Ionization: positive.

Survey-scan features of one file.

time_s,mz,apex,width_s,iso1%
440,319.195,1.1e4,3,20
440,456.228,7.0e3,3,20
440,261.223,6.8e3,2,-
440,374.257,5.7e3,2,45
440,393.229,4.6e3,3,-
440,206.107,4.5e3,3,27
440,507.217,3.4e3,3,-
440,411.204,3.2e3,3,-
441,650.439,3.1e3,4,38
442,259.206,1.1e4,3,-
442,744.586,4.1e3,22,-
442,259.203,1.2e4,3,-
442,145.954,3.7e3,58,-
443,344.261,4.6e3,4,24
443,311.255,3.6e3,7,-
443,340.393,5.4e3,5,30
443,538.346,3.4e3,2,-
444,428.335,5.9e3,35,-
444,125.083,6.9e3,3,-
444,305.247,4.4e3,3,23
445,751.391,6.8e3,3,41
445,504.345,5.0e3,34,-
445,439.317,4.3e3,2,34
445,337.104,3.7e3,14,22
445,478.328,5.7e3,55,-
445,229.139,4.2e3,3,-
445,372.271,3.3e3,48,-
446,511.399,8.5e3,4,48
446,429.371,7.1e3,4,41
446,165.091,1.9e4,4,-
447,308.189,7.9e3,3,14
447,326.163,5.1e3,3,-
447,333.238,4.2e3,3,27
447,369.186,7.6e3,2,-
448,563.348,7.0e3,3,34
448,351.217,2.2e4,3,32
448,435.180,1.1e4,3,24
448,744.591,5.7e3,4,-
448,804.542,4.7e3,6,33
448,453.159,4.1e3,5,24
448,717.413,3.8e3,2,49
448,582.364,3.3e3,3,-
448,833.582,3.3e3,3,-
448,452.173,3.2e3,3,-
448,389.165,3.2e3,3,-
448,199.188,6.3e3,189,-
448,293.225,5.7e3,3,24
448,497.152,4.5e3,3,-
448,382.166,4.0e3,3,-
448,247.167,3.8e3,17,-
448,515.126,3.3e3,4,-
448,419.203,3.1e3,4,-
450,623.316,6.8e3,13,31
450,378.297,6.3e3,5,-
450,384.304,2.9e3,3,-
450,341.305,6.0e3,12,23
450,565.314,3.7e3,10,-
450,332.333,1.1e4,2,-
450,198.941,1.1e4,1,-
450,151.034,5.8e3,2,-
450,255.946,5.6e3,1,-
450,319.195,4.7e3,2,-
450,100.112,3.6e3,2,-
450,132.054,3.2e3,1,-
451,399.768,6.5e3,65,-
451,583.323,6.2e3,11,-
451,149.081,5.4e3,78,-
451,400.766,3.6e3,34,-
451,284.910,3.5e3,28,-
451,516.387,3.4e3,45,-
451,460.269,3.4e3,24,-
451,125.086,7.5e3,13,-
451,362.242,3.2e3,4,-
452,546.486,1.6e4,7,-
452,256.263,1.4e4,4,-
452,343.286,1.3e4,28,10
452,359.241,3.1e3,19,-
452,349.184,3.0e3,6,-
452,745.597,3.0e3,16,-
453,334.204,1.5e4,3,18
453,318.227,1.2e4,3,34
453,293.178,1.1e4,3,16
453,199.189,6.8e3,3,-
453,336.237,4.3e3,3,-
453,310.309,3.6e3,12,-
453,219.210,1.8e4,3,17
453,238.222,9.0e3,3,-
454,368.199,2.3e4,2,39
454,455.181,2.1e4,3,20
454,721.190,2.1e4,2,-
454,714.743,2.0e4,2,-
454,377.184,1.3e4,3,42
454,753.362,9.6e3,2,43
454,473.416,8.7e3,2,-
454,742.776,8.5e3,2,-
454,703.449,5.4e3,3,40
454,529.253,5.2e3,3,27
454,360.210,5.2e3,3,59
454,159.076,1.1e4,3,-
454,796.545,1.0e4,3,48
